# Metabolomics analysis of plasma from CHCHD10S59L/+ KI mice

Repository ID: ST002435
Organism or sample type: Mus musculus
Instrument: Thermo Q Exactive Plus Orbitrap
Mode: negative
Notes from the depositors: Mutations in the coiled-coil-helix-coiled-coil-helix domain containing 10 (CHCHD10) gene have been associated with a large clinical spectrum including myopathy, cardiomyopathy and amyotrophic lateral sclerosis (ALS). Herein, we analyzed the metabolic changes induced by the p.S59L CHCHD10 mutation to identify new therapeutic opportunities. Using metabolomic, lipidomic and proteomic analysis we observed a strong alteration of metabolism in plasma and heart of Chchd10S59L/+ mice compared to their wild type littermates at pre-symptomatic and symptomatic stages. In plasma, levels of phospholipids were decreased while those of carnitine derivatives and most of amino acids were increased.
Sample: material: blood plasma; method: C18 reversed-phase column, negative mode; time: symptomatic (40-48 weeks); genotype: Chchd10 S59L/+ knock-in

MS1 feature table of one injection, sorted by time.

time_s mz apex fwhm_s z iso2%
538 274.070 1.6e5 3 - -
538 325.177 1.5e5 3 1 -
539 229.108 7.6e5 5 1 -
539 184.097 4.1e5 4 1 -
539 199.097 2.8e5 5 1 -
540 258.135 9.6e5 7 1 -
540 217.108 4.7e5 4 - -
540 239.997 4.2e5 5 1 -
540 202.108 6.7e5 4 1 -
541 158.090 2.4e5 6 - -
541 228.124 1.8e5 5 1 -
542 225.074 2.5e5 6 1 -
542 250.988 3.0e5 3 1 -
542 189.016 6.1e5 3 1 -
542 220.955 4.0e5 4 - -
542 249.958 1.8e5 4 - -
543 121.028 9.4e5 5 - -
543 115.075 3.4e5 15 - -
543 272.151 1.7e5 4 - -
544 451.293 2.2e5 3 1 -
544 257.094 2.0e5 3 - -
545 304.188 2.1e5 4 1 -
545 174.055 9.7e5 3 1 -
545 240.028 3.9e5 4 1 -
545 218.046 3.8e5 3 1 -
545 144.045 1.5e5 4 - -
545 190.051 8.2e5 4 1 -
545 130.065 2.1e5 3 - -
545 519.356 1.7e5 3 1 -
546 197.043 1.0e6 6 1 -
546 118.926 3.2e5 2 - -
546 259.014 2.4e5 5 - -
546 445.079 1.8e5 4 1 -
546 127.075 8.9e5 4 1 -
546 239.054 2.9e5 4 - -
547 151.039 3.1e5 3 1 -
547 317.118 2.1e5 4 - -
547 194.045 3.3e5 3 - -
547 118.926 3.0e5 2 - -
547 281.115 1.9e5 4 1 -
547 373.190 1.6e5 3 - -
547 242.140 4.6e5 8 - -
547 159.102 3.3e5 5 - -
547 383.220 3.0e5 3 1 -
548 231.124 1.8e5 4 - -
548 468.201 2.0e5 4 1 -
549 218.082 3.9e5 4 1 -
549 241.120 2.0e5 4 - -
549 230.140 1.9e5 5 - -
549 118.926 3.1e5 1 - -
550 347.136 1.0e6 4 1 4
550 369.117 2.1e5 4 - -
550 198.113 7.9e5 3 1 -
550 114.933 5.5e5 12 - -
550 118.926 3.1e5 1 - -
550 371.902 1.5e5 45 - -
551 146.960 4.7e5 30 - -
551 457.166 1.7e5 6 - -
551 371.219 7.0e5 6 1 -
551 361.191 2.6e5 3 1 28
551 212.129 2.2e5 4 - -
552 160.076 2.0e5 3 - -
552 398.230 4.7e5 3 1 -
552 272.055 3.4e5 3 1 -
552 118.926 2.9e5 2 - -
552 224.129 2.4e5 6 1 -
552 444.234 2.1e5 4 1 -
552 490.239 1.6e5 4 1 -
552 283.167 4.2e5 4 1 -
552 553.254 3.1e5 3 1 -
552 163.076 1.6e5 4 - -
553 114.933 5.8e5 4 - -
553 236.093 4.9e5 4 1 -
553 242.013 4.8e5 5 1 -
553 228.124 7.5e5 3 1 -
553 581.339 4.1e5 3 1 -
553 627.344 3.0e5 3 1 -
553 438.191 2.4e5 3 - -
553 322.128 2.2e5 4 - -
553 210.150 2.5e5 4 1 -
554 183.066 1.7e5 4 - -
554 468.254 2.4e5 3 - -
555 229.108 5.0e5 4 1 -
555 201.113 5.1e5 4 1 -
555 357.204 5.8e5 5 1 -
555 146.960 4.8e5 20 - -
555 198.150 4.2e5 3 1 -
555 468.201 2.3e5 4 1 -
556 242.140 7.2e5 3 1 -
556 257.103 8.5e5 5 1 -
556 118.926 3.3e5 5 - -
556 244.119 2.1e5 4 - -
556 279.086 1.9e5 4 - -
557 227.092 8.2e5 4 1 -
557 103.919 4.9e5 34 - -
557 169.086 1.6e5 7 - -
557 203.002 1.9e5 7 - -
558 355.225 4.6e5 3 1 -
558 245.103 4.2e5 5 1 -
559 307.134 4.0e5 4 1 -
559 229.119 3.9e5 5 1 -
559 261.135 3.8e5 7 1 -
559 118.926 3.2e5 1 - -
559 251.102 2.6e5 4 - -
559 245.151 3.9e5 4 1 -
561 238.072 1.0e6 3 1 -
561 263.091 8.8e5 4 1 -
562 173.926 2.5e5 39 - -
562 417.120 6.3e5 4 1 -
562 331.098 4.0e5 4 - -
562 331.078 2.0e5 4 - -
562 308.112 3.7e5 3 1 -
563 353.209 8.1e5 3 1 -
563 480.201 2.4e5 4 1 -
563 581.338 1.7e5 3 - -
563 239.090 3.1e5 5 1 -
563 627.344 2.9e5 3 1 -
564 327.193 1.7e5 3 - -
565 118.926 3.3e5 5 - -
565 252.124 1.6e5 4 - -
565 306.102 3.3e5 5 - -
566 373.235 3.3e5 8 - -
566 171.102 2.1e5 4 - -
566 118.926 3.0e5 1 - -
566 283.119 6.5e5 4 1 -
567 482.217 2.7e5 3 1 -
567 259.119 2.5e5 5 - -
567 369.204 6.3e5 4 1 -
567 455.150 2.9e5 4 1 -
567 336.105 2.5e5 3 - -
567 357.204 1.6e5 4 - -
567 330.088 1.5e5 3 - -
568 433.256 6.3e5 5 1 -
568 114.933 6.0e5 15 - -
568 285.183 4.4e5 3 1 -
568 373.178 2.5e5 3 1 -
568 185.081 2.5e5 9 - -
568 487.176 2.2e5 5 1 -
568 391.201 2.0e5 5 - -
568 322.128 3.9e5 3 1 -
568 118.926 3.4e5 1 - -
568 273.089 2.2e5 8 - -
568 486.212 2.1e5 3 1 -
568 156.102 4.5e5 10 - -
568 211.097 2.7e5 16 - -
568 365.086 3.5e5 3 1 -
569 231.087 4.3e5 5 1 -
569 118.926 3.1e5 2 - -
569 311.112 1.7e5 4 - -
570 585.370 1.5e5 3 1 -
570 200.092 5.7e5 10 - -
570 329.123 3.6e5 4 1 -
570 221.082 4.6e5 4 1 -
571 313.130 1.6e5 6 - -
571 324.182 2.1e5 3 - -
571 258.171 1.9e5 3 - -
572 299.162 8.4e5 4 1 -
572 323.198 1.7e5 3 - -
572 213.964 7.8e5 17 - -
573 164.927 4.2e5 59 - -
574 375.206 1.1e6 3 1 30
574 339.229 2.4e5 3 1 -
574 152.034 1.7e5 5 - -
574 257.101 4.2e5 4 1 -
574 321.219 1.8e5 3 - -
574 471.181 1.0e6 4 1 -
574 248.961 7.4e5 38 - -
574 453.223 3.4e5 3 1 -
574 168.102 2.7e5 4 - -
574 571.234 1.1e6 3 1 -
574 311.112 2.6e5 4 - -
575 159.102 4.7e5 3 - -
575 434.960 2.1e5 5 - -
575 166.924 1.8e5 48 - -
575 143.034 1.6e5 235 - -
575 117.918 4.1e5 3 - -
575 316.948 4.1e5 33 - -
575 118.926 3.4e5 3 - -
575 361.151 2.9e5 5 1 -
575 245.103 2.2e5 4 - -
575 484.984 2.1e5 4 - -
575 288.956 1.8e5 6 - -
575 225.113 2.9e5 4 - -
575 92.025 2.5e5 4 - -
575 190.928 2.5e5 60 - -
576 366.972 4.5e5 5 - -
576 110.975 2.9e5 7 - -
576 146.960 4.9e5 10 - -
576 360.955 4.4e5 5 1 -
576 428.943 1.7e5 6 - -
577 234.077 3.5e5 9 1 -
577 254.067 3.3e5 3 - -
577 190.087 1.6e5 9 - -
577 268.156 6.3e5 3 1 -
577 244.029 4.4e5 8 1 -
577 236.060 1.5e5 4 - -
577 160.976 5.1e5 40 - -
577 206.082 3.8e5 3 - -
577 207.066 2.7e5 3 - -
577 464.244 2.4e5 3 1 -
577 355.224 1.9e5 3 1 -
577 382.235 1.5e5 3 - -
578 157.011 2.6e5 59 - -
578 143.107 5.8e5 3 - -
578 255.085 2.6e5 3 - -
579 245.140 2.6e5 7 - -
579 378.919 3.0e5 34 - -
579 384.936 1.9e5 26 - -
579 180.972 6.3e5 44 - -
579 310.932 4.7e5 42 - -
580 554.199 2.1e5 2 1 -
580 117.918 5.1e5 4 - -
580 311.162 3.1e5 5 1 -
581 293.041 2.6e5 5 - -
581 313.178 2.1e5 3 - -
581 61.987 3.1e5 13 - -
581 253.106 3.1e5 3 - -
581 557.218 2.8e5 2 1 -
581 439.207 2.2e5 4 - -
582 117.918 6.6e5 5 - -
582 325.214 3.5e5 3 - -
582 628.311 2.9e5 2 - -
582 343.188 2.4e5 11 - -
582 513.319 2.1e5 3 - -
582 386.029 2.0e5 5 - -
582 103.039 1.9e5 1 - -
582 431.123 1.8e5 3 - -
582 328.026 1.8e5 4 - -
582 428.114 9.3e5 3 1 -
582 114.933 6.2e5 16 - -
582 118.926 5.4e5 6 - -
582 169.086 5.0e5 4 - -
582 324.055 3.9e5 3 - -
582 329.161 3.2e5 5 - -
582 638.202 3.0e5 2 - -
582 400.008 3.0e5 5 - -
582 100.925 2.6e5 8 - -
582 201.113 2.4e5 5 - -
582 375.204 2.4e5 3 - -
582 503.120 2.0e5 5 - -
582 651.236 2.0e5 3 - -
582 357.011 1.9e5 3 - -
582 660.184 1.9e5 2 - -
582 292.117 1.8e5 2 - -
582 261.022 1.7e5 5 - -
582 381.240 1.5e5 5 - -
582 332.021 1.0e6 5 - -
582 225.053 9.6e5 5 - -
582 287.023 4.4e5 4 - -
582 454.239 3.5e5 4 - -
582 388.209 3.2e5 3 - -
582 123.080 2.9e5 4 - -
582 645.219 2.7e5 2 - -
582 496.102 2.7e5 3 - -
582 197.082 1.7e5 2 - -
582 451.105 1.7e5 3 - -
582 453.105 1.7e5 2 - -
582 342.981 1.6e5 4 - -
582 309.005 9.1e5 4 1 -
582 289.023 4.1e5 3 - -
582 229.127 2.7e5 7 - -
582 210.113 2.2e5 9 - -
582 270.021 1.9e5 3 - -
582 667.202 1.8e5 3 - -
582 153.091 1.6e5 4 - -
582 315.146 1.6e5 5 - -
583 348.998 4.0e5 5 - -
583 213.113 3.4e5 4 - -
583 255.073 3.3e5 4 - -
583 175.097 2.2e5 14 - -
583 256.119 1.8e5 7 - -
583 291.019 1.6e5 5 - -
583 318.041 5.9e5 5 1 -
583 245.056 3.3e5 4 - -
583 141.091 2.0e5 8 - -
583 339.038 9.8e5 6 1 -
583 267.039 5.1e5 5 - -
583 513.228 3.7e5 3 1 -
583 413.042 3.1e5 5 - -
583 304.026 2.9e5 5 - -
583 387.203 2.2e5 3 - -
583 269.036 1.7e5 6 - -
583 97.065 1.7e5 4 - -
583 212.002 1.6e5 6 - -
583 467.995 1.6e5 5 - -
583 355.011 1.5e5 5 - -
583 333.024 1.5e5 4 - -
583 318.139 1.5e5 4 - -
583 407.025 3.8e5 6 - -
583 361.151 2.4e5 4 - -
583 509.137 1.7e5 4 - -
585 318.204 5.4e5 3 - -
585 335.026 1.6e5 6 - -
585 412.246 1.5e5 4 - -
585 258.135 6.5e5 3 1 -
585 299.162 3.8e5 8 1 -
585 269.140 2.2e5 6 - -
586 271.130 2.1e5 10 - -
586 244.156 2.0e5 5 - -
586 107.049 4.0e5 7 - -
587 353.209 6.1e5 3 - -
587 117.918 5.2e5 5 - -
587 484.233 4.0e5 3 1 -
587 254.995 6.4e5 6 - -
588 255.124 1.0e6 4 - -
588 314.198 1.8e5 3 - -
588 165.978 2.6e5 19 - -
588 301.061 2.5e5 4 - -
588 226.145 2.3e5 3 - -
588 100.925 1.7e5 5 - -
589 271.117 5.5e5 4 - -
589 213.074 2.5e5 10 - -
589 277.106 1.7e5 4 - -
589 146.089 1.5e5 8 - -
589 259.119 6.4e5 4 1 -
589 189.113 2.4e5 5 - -
589 162.055 3.5e5 3 - -
589 109.028 1.9e5 10 - -
589 295.167 7.2e5 3 1 -
589 307.078 3.0e5 5 - -
590 203.129 5.1e5 4 - -
590 525.228 5.0e5 2 1 -
590 339.104 1.9e5 4 - -
590 239.903 1.6e5 34 - -
590 373.190 1.0e6 3 1 28
590 400.209 3.1e5 3 - -
590 280.117 1.9e5 4 - -
591 451.207 2.2e5 3 - -
591 103.919 3.9e5 74 - -
591 118.926 3.2e5 2 - -
591 152.034 3.1e5 4 - -
592 211.097 8.4e5 4 1 -
592 265.106 8.2e5 4 1 -
592 336.144 2.4e5 3 - -
592 252.070 2.1e5 3 - -
592 290.069 2.0e5 5 - -
592 194.045 2.0e5 3 - -
592 167.107 1.9e5 3 - -
592 333.094 1.8e5 4 - -
592 460.213 6.5e5 4 1 -
592 427.155 2.5e5 3 1 -
592 295.203 1.8e5 3 - -
592 331.180 3.2e5 3 - -
593 359.126 5.6e5 3 1 -
593 426.204 5.9e5 3 1 -
593 118.926 3.5e5 2 - -
593 114.933 6.2e5 14 - -
593 372.193 1.8e5 3 - -
593 185.027 7.5e5 7 1 8
593 494.303 1.5e5 3 - -
594 173.118 5.9e5 4 1 -
594 253.051 4.7e5 3 1 -
594 157.011 2.7e5 74 - -
594 377.222 1.6e5 3 - -
594 387.251 1.0e6 3 1 -
594 178.050 3.7e5 3 - -
594 118.926 3.7e5 1 - -
594 473.197 1.8e5 4 1 -
594 460.319 1.7e5 3 1 -
595 134.060 4.6e5 3 1 -
595 227.129 2.9e5 5 - -
595 200.129 1.8e5 5 - -
596 308.112 6.3e5 5 - -
596 297.135 3.7e5 5 1 -
597 215.092 2.4e5 7 - -
597 399.251 2.4e5 4 1 -
597 296.148 2.3e5 3 - -
597 506.217 2.0e5 3 - -
597 145.050 8.0e5 49 - -
597 443.288 3.8e5 13 - -
598 299.198 5.5e5 4 1 -
598 118.926 3.4e5 3 - -
598 255.114 3.1e5 3 1 -
598 339.229 2.0e5 6 1 -
598 168.139 1.7e5 3 - -
598 185.081 9.7e5 3 - -
598 272.151 9.1e5 8 1 -
598 341.209 8.3e5 3 1 -
598 245.103 4.7e5 4 1 -
598 253.070 4.4e5 3 1 -
598 280.117 3.5e5 3 - -
598 471.181 2.6e5 7 1 -
598 155.071 2.1e5 3 - -
598 245.140 1.8e5 4 - -
598 575.419 1.6e5 3 1 -
598 357.240 8.7e5 4 1 -
598 494.217 3.2e5 4 1 -
598 153.055 2.5e5 3 - -
598 167.107 1.9e5 4 - -
598 273.135 1.6e5 7 - -
598 257.140 4.1e5 6 1 -
598 375.206 2.0e5 8 1 21
599 375.167 7.1e5 4 1 5
599 146.960 5.1e5 25 - -
599 271.119 2.2e5 7 - -
600 118.926 3.4e5 4 - -
600 454.222 2.6e5 3 1 -
600 343.224 2.1e5 3 - -
600 371.219 1.8e5 9 1 -
600 397.149 1.5e5 5 1 -
